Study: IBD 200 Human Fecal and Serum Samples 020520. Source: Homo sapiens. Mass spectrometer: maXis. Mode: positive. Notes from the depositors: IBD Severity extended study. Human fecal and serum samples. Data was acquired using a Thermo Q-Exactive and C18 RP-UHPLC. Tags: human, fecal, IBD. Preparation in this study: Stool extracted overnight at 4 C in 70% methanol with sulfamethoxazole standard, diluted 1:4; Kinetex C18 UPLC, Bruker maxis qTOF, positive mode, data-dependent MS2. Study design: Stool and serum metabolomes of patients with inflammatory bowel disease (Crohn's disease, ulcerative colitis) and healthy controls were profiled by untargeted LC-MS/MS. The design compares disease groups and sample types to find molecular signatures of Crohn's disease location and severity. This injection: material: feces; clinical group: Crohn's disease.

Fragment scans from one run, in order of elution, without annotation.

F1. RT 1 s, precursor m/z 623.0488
Top (> 50 %): 540.0068
High (15–50 %): 558.0176	477.9898	475.9944	455.9878	393.9703
Mid (4–15 %): 541.0085	457.9844	415.9712	413.9764	351.9598	331.9542	289.9442

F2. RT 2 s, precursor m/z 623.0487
Top (> 50 %): 540.0057
High (15–50 %): 558.0166	477.9889	475.9943	455.9866	415.9730	393.9703
Mid (4–15 %): 541.0101	457.9832	413.9790	353.9548	351.9568	331.9544	125.9910

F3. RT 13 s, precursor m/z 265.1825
Top (> 50 %): 122.0707
High (15–50 %): 144.0472	81.0445
Mid (4–15 %): 126.0370	123.0761	113.0279	108.9630	98.9764	86.0950	84.0808	80.0498

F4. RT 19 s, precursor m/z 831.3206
Top (> 50 %): 183.0860	163.0592
High (15–50 %): 345.1408	325.1117	145.0490
Mid (4–15 %): 509.1454	289.0918	184.0894	165.0757	164.0608	127.0374	85.0264

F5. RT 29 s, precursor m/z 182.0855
Top (> 50 %): 91.0535
High (15–50 %): 119.0497	107.0490	95.0487	77.0389
Mid (4–15 %): 136.0759	123.0431	105.0441
Low (≤ 4 %): 117.0575	92.0576	65.0392

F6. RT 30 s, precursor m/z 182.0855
Top (> 50 %): 91.0538
High (15–50 %): 119.0486	107.0485	95.0485	77.0387
Mid (4–15 %): 136.0746	123.0433	118.0637	105.0446	65.0386
Low (≤ 4 %): 94.0406	92.0565

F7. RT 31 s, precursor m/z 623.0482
Top (> 50 %): 540.0067
High (15–50 %): 558.0159	477.9886	475.9918	455.9870	393.9713
Mid (4–15 %): 541.0093	478.9842	457.9810	415.9720	413.9777	351.9594	331.9540	289.9407
Low (≤ 4 %): 559.0168	291.9395

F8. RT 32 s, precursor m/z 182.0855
Top (> 50 %): 91.0538
High (15–50 %): 107.0485	95.0492	77.0380
Mid (4–15 %): 136.0730	123.0442	119.0467	117.0571	105.0445	92.0577	65.0392	56.9406

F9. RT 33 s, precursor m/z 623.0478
Top (> 50 %): 540.0056
High (15–50 %): 558.0165	477.9886	475.9933	393.9709
Mid (4–15 %): 541.0054	478.9891	457.9843	455.9880	415.9742	413.9756	351.9605	331.9527	125.9910

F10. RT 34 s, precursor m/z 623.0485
Top (> 50 %): 540.0069
High (15–50 %): 558.0168	477.9887	475.9944	455.9878	393.9707
Mid (4–15 %): 559.0182	541.0096	478.9923	415.9725	413.9773	351.9586	331.9538	269.9379

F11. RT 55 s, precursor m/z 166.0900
Top (> 50 %): 103.0535
High (15–50 %): 120.0799	105.0443	91.0537	77.0383
Mid (4–15 %): 104.0569	95.0482	93.0684	79.0530
Low (≤ 4 %): 119.0729	118.0645	102.0452

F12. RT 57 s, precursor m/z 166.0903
Top (> 50 %): 103.0538
High (15–50 %): 120.0803	105.0442	91.0535	77.0382
Mid (4–15 %): 119.0721	104.0567	95.0487	93.0695	79.0534
Low (≤ 4 %): 121.0824	118.0644	106.0442	102.0459	92.0576	78.0424

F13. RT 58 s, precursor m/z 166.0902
Top (> 50 %): 103.0539
High (15–50 %): 120.0805	105.0438	91.0541	77.0384
Mid (4–15 %): 104.0580	102.0449	95.0482	79.0535
Low (≤ 4 %): 119.0718	118.0642	93.0676

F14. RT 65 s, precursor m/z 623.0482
Top (> 50 %): 540.0062
High (15–50 %): 558.0161	477.9901	475.9941	455.9882	393.9719
Mid (4–15 %): 541.0129	478.9926	457.9823	415.9744	413.9780	351.9589	331.9550	289.9410

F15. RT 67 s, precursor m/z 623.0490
Top (> 50 %): 540.0060
High (15–50 %): 558.0163	477.9892	475.9915	455.9880	393.9701
Mid (4–15 %): 541.0099	478.9869	457.9808	415.9724	413.9760	373.9622	351.9604	331.9526

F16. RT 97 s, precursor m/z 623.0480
Top (> 50 %): 540.0060
High (15–50 %): 558.0151	477.9901	475.9926	455.9865	393.9700
Mid (4–15 %): 559.0245	541.0103	478.9884	457.9850	415.9731	413.9764	353.9521	351.9593	331.9555	289.9408

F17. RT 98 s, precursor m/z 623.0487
Top (> 50 %): 540.0062
High (15–50 %): 558.0178	477.9889	475.9939	455.9871	393.9702
Mid (4–15 %): 541.0086	478.9871	457.9821	415.9716	413.9796	353.9555	351.9586	331.9543	289.9446

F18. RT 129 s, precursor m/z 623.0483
Top (> 50 %): 540.0065
High (15–50 %): 558.0153	477.9881	475.9945	455.9865	393.9712
Mid (4–15 %): 541.0117	478.9890	415.9744	413.9769	353.9521	351.9590	331.9532	291.9406

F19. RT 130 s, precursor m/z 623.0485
Top (> 50 %): 540.0063
High (15–50 %): 558.0163	477.9891	475.9934	455.9894
Mid (4–15 %): 541.0112	457.9838	415.9713	413.9786	393.9721	351.9598	331.9557	289.9441	269.9370

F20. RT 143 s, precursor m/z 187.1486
Top (> 50 %): 86.0966
Mid (4–15 %): 145.1320	128.1055	69.0697

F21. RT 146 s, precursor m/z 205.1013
Top (> 50 %): 143.0714	118.0639	115.0532
High (15–50 %): 146.0602	144.0793	130.0653	117.0572	116.0615	91.0529
Mid (4–15 %): 142.0649	132.0799	131.0676	107.0492	92.0550	79.0568

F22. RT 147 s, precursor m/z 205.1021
Top (> 50 %): 118.0641
High (15–50 %): 146.0590	144.0793	143.0728	142.0649	132.0796	130.0642	117.0568	115.0536	91.0540
Mid (4–15 %): 170.0596	159.0897	141.0554	116.0575	103.0534	90.0460
Low (≤ 4 %): 155.0590	145.0823	131.0667	128.0532	119.0678	65.0389

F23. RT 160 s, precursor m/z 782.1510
Top (> 50 %): 144.0801
High (15–50 %): 622.0330	161.1067
Mid (4–15 %): 623.0240	162.1110	145.0845
Low (≤ 4 %): 204.0895	157.0838

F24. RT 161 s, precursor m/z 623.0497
Top (> 50 %): 540.0054
High (15–50 %): 558.0176	477.9893	475.9926	455.9851	393.9713
Mid (4–15 %): 541.0071	457.9856	415.9703	413.9767	351.9629	331.9546	289.9451
Low (≤ 4 %): 353.9560

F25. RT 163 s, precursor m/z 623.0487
Top (> 50 %): 540.0057
High (15–50 %): 558.0175	477.9901	475.9926	455.9861	393.9715
Mid (4–15 %): 541.0107	478.9810	415.9709	413.9754	351.9584	331.9536	289.9394

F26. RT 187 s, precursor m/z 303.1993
Top (> 50 %): 144.1012
High (15–50 %): 98.0977
Mid (4–15 %): 145.1060	133.0995	88.0357	70.0658
Low (≤ 4 %): 209.1398	107.0842

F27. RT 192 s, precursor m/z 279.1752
Top (> 50 %): 124.0863	120.0806
High (15–50 %): 108.0444	103.0532	92.0511
Mid (4–15 %): 204.0455	156.0131	121.0853	104.0580	102.0444	95.0604	93.0580	91.0557

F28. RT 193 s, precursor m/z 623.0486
Top (> 50 %): 540.0056
High (15–50 %): 558.0163	477.9905	475.9931	455.9878	393.9720
Mid (4–15 %): 541.0082	457.9841	415.9722	413.9758	353.9564	351.9600	331.9542	311.9482	289.9405	269.9368

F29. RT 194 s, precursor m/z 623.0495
Top (> 50 %): 540.0061
High (15–50 %): 558.0179	477.9896	475.9933	455.9866	393.9710
Mid (4–15 %): 541.0074	478.9929	457.9794	415.9719	413.9772	351.9613	331.9535

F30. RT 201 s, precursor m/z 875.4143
Top (> 50 %): 614.2777
High (15–50 %): 615.2774
Mid (4–15 %): 858.3519	616.3053	525.2276	517.2317	359.1722	253.1082
Low (≤ 4 %): 786.3393	762.3527	761.3293	717.5173	671.3185	644.0147	569.2045	518.2268	360.1775	253.1422

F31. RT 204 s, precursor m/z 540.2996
Top (> 50 %): 213.1223
High (15–50 %): 215.0841
Mid (4–15 %): 214.1284	187.0900	159.0947	116.0704	113.0690	70.0641
Low (≤ 4 %): 522.7369	504.1757	461.3004	301.1785	216.0944	215.1345

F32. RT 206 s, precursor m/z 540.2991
Top (> 50 %): 213.1225
Mid (4–15 %): 300.1699	215.0843	214.1240	187.0888	116.0697	116.0511	70.0660
Low (≤ 4 %): 326.2131	215.1387	144.0444	86.0963

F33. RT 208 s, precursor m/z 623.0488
Top (> 50 %): 540.0054
High (15–50 %): 558.0203	477.9875	475.9946	455.9886	393.9716	133.0855	89.0596
Mid (4–15 %): 541.0121	415.9736	413.9777	351.9576	331.9543	289.9411	177.1118

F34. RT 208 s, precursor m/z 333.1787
Top (> 50 %): 330.6672	308.1448
High (15–50 %): 272.0994	239.0712

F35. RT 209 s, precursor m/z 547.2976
Top (> 50 %): 133.0855
High (15–50 %): 177.1106	89.0589
Mid (4–15 %): 454.3084	279.0983	221.1368	134.0894	90.0625
Low (≤ 4 %): 358.1734	344.1603	261.1234	233.0860	136.0762	131.0688

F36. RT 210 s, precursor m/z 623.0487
Top (> 50 %): 540.0069
High (15–50 %): 558.0182	477.9883	475.9945	455.9848	393.9694
Mid (4–15 %): 541.0092	478.9913	457.9836	415.9730	413.9780	395.9645	351.9601	331.9533	329.9592	177.1108	133.0853	89.0588

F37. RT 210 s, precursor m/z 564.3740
Top (> 50 %): 133.0857	89.0599
High (15–50 %): 177.1104
Mid (4–15 %): 348.1331	287.1117	178.1140	175.0924	131.0721

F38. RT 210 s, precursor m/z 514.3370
Top (> 50 %): 187.1071
High (15–50 %): 197.1285	86.0960
Mid (4–15 %): 300.1919	215.1391	188.1092	187.1436	70.0649
Low (≤ 4 %): 457.6620	310.2071	282.2193	211.1368	198.1330	186.9222	183.1491	141.1000	87.1032

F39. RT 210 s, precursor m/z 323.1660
Top (> 50 %): 164.0701	136.0753
High (15–50 %): 124.0754
Mid (4–15 %): 182.0801	165.0726	162.0900	139.0933	137.0780	106.0642	96.0813

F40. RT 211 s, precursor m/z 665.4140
Top (> 50 %): 133.0856
High (15–50 %): 177.1132	89.0594
Mid (4–15 %): 622.0342	265.1640	189.1104	145.0852	134.0894	131.0687	101.0599	90.0643
Low (≤ 4 %): 383.2134	233.1358	215.1247	207.1229	178.1138	171.1010	127.0754	99.0437	87.0431	73.0637

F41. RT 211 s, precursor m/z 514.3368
Top (> 50 %): 187.1063
High (15–50 %): 197.1280	86.0970
Mid (4–15 %): 504.5831	347.7002	300.1922	245.1844	223.1478	221.0426	70.0644

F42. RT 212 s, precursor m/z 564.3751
Top (> 50 %): 177.1094	133.0853	89.0598
High (15–50 %): 466.1199	214.1544	134.0878

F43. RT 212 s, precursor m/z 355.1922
Top (> 50 %): 352.6760
High (15–50 %): 353.1811	352.1717	330.6662
Mid (4–15 %): 267.1264	198.1246	187.1406	140.9544	86.0951

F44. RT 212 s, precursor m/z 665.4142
Top (> 50 %): 133.0856
High (15–50 %): 221.1392	177.1112	89.0595
Mid (4–15 %): 622.0457	295.1712	265.1673	215.1264	189.1166	179.1246	145.0848	134.0873	131.0698	127.0740	101.0589	90.0623	87.0406	73.0654
Low (≤ 4 %): 277.1635	175.1021	171.0991	102.0618

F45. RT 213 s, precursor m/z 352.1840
Top (> 50 %): 330.6703	330.1610	293.1350	189.0759	89.0601
High (15–50 %): 330.1972	308.1452	286.1350	264.1216	255.1230	233.1020	233.0649	219.0601	190.0853	189.0411	177.1087	163.0218

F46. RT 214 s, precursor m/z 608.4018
Top (> 50 %): 133.0857	89.0592
High (15–50 %): 591.3622	177.1113
Mid (4–15 %): 303.0460	221.1413	178.1135	159.0972	131.0720	90.0625

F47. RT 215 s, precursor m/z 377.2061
Top (> 50 %): 374.6871
High (15–50 %): 375.1910	374.1874	352.6720	349.1841	89.0597
Mid (4–15 %): 375.6874	361.1836	352.1741	331.1732	317.1582	305.1607	299.1362	263.1086	233.0694	230.9942	177.1099	145.0880	133.0849

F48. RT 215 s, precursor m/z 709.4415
Top (> 50 %): 177.1105	133.0856	89.0596
Mid (4–15 %): 341.2158	277.1631	239.1461	221.1392	189.1099	178.1166	145.0850	134.0892	131.0697	127.0749	101.0606	90.0628	87.0444
Low (≤ 4 %): 321.1891	309.1902	233.1368	215.1237	175.0955	135.0941

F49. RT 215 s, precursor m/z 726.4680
Top (> 50 %): 133.0855
High (15–50 %): 709.4175	177.1111	89.0595
Mid (4–15 %): 711.4386	710.4243	277.1668	233.1414	222.1405	221.1374	215.1291	189.1102	178.1167	145.0860	134.0892	131.0697	101.0597
Low (≤ 4 %): 665.4007	327.2028	295.1742	175.0957	171.0993

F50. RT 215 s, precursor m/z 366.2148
Top (> 50 %): 349.1823	133.0874	89.0592
High (15–50 %): 361.1798	317.1542	305.1602	273.1212	177.1105	173.0761
Mid (4–15 %): 364.1653	363.1877	350.1851	347.1680	262.1331	261.1328	217.1038	145.0824

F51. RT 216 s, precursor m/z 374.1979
Top (> 50 %): 352.1727
High (15–50 %): 361.1844	352.6862	349.1881	330.1641	317.1563	307.1030	305.1529	277.0987	233.0691	89.0592
Mid (4–15 %): 372.2263	321.1212	315.1928	308.9893	299.9863	277.1348	264.1213	263.0844	261.1363	198.0507	58.9621

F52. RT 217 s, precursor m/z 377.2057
Top (> 50 %): 374.6903
High (15–50 %): 375.1844	374.1813	361.1846	352.6767
Mid (4–15 %): 353.1691	89.0599

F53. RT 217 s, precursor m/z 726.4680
Top (> 50 %): 133.0852
High (15–50 %): 709.4288	177.1113	134.0897	89.0591
Mid (4–15 %): 710.4218	658.3686	657.3628	341.2139	278.1648	221.1420	215.1284	195.1187	189.1116	178.1141	151.0993	145.0908	131.0673	101.0588	99.0430	91.0735	87.0430

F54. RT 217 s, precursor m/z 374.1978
Top (> 50 %): 352.1757	89.0592
High (15–50 %): 353.2018	352.6765	349.1873	315.1739	307.6986	305.1516	277.0925	263.1382	261.1261	255.1168	233.0697	207.0514	189.0767	189.0412	133.0843

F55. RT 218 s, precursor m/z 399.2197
Top (> 50 %): 396.7029
High (15–50 %): 397.2079	396.1992	393.2110	250.1089	173.0800	89.0593
Mid (4–15 %): 375.1878	374.6930	374.1876	361.1825	350.1863	349.1837	331.1697	306.1644	277.0914	261.1280	205.0505	177.1113	145.0857	133.0852	101.0608

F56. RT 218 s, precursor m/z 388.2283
Top (> 50 %): 361.1828	349.1823	305.1550	133.0856	89.0593
High (15–50 %): 317.1575	261.1306	217.1061	177.1103	101.0602
Mid (4–15 %): 375.2036	331.1685	306.1532	273.1276	221.1410	189.1103	173.0759	172.0897	145.0894	144.0763	90.0616	80.0530

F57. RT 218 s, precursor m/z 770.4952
Top (> 50 %): 177.1121	133.0852
High (15–50 %): 753.4474	89.0591
Mid (4–15 %): 754.4527	283.1758	277.1654	233.1365	221.1385	215.1267	189.1125	178.1152	175.0980	145.0852	134.0884	131.0693	101.0598	87.0446
Low (≤ 4 %): 755.4508	321.1867	309.1863	171.1046

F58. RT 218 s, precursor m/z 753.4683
Top (> 50 %): 133.0855	89.0596
High (15–50 %): 177.1115
Mid (4–15 %): 321.1866	287.0547	277.1647	265.1631	233.1366	221.1365	215.1245	189.1107	178.1134	171.1026	145.0852	134.0882	101.0584	87.0430
Low (≤ 4 %): 365.2148	219.1201	175.0958	131.0688	127.0742

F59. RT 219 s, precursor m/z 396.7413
Top (> 50 %): 374.1884	133.0862	89.0596
High (15–50 %): 393.2093	375.1929	374.6880	361.1813	349.1822	321.1578	317.1550	305.1565	261.1315	251.0742	217.1034	144.0773
Mid (4–15 %): 394.2076	352.1743	350.1943	318.1562	211.0914	177.1138	99.0418

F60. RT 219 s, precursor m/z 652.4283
Top (> 50 %): 133.0850	89.0595
High (15–50 %): 590.8768	177.1065
Mid (4–15 %): 417.0894	401.1179	265.1589

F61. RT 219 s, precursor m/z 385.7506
Top (> 50 %): 133.0858	89.0595
High (15–50 %): 361.1810	349.1804	305.1547	261.1303	177.1130	145.0844	101.0585
Mid (4–15 %): 317.1568	306.1652	273.1252	217.1029	213.1063	195.1090	178.1130	173.0751	155.0984	134.0896	90.0630	87.0427	51.9803

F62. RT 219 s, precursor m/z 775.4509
Top (> 50 %): 133.0864	89.0598
High (15–50 %): 145.0851

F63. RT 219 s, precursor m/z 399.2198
Top (> 50 %): 396.7019	396.2000
High (15–50 %): 397.2075	393.2113	361.1852	349.1808	317.1552	305.1586	133.0851	89.0606
Mid (4–15 %): 397.1458	375.1878	374.6946	273.1258	261.1286	250.1034	217.1054	205.0498	145.0838	115.9609	101.0578	84.0804
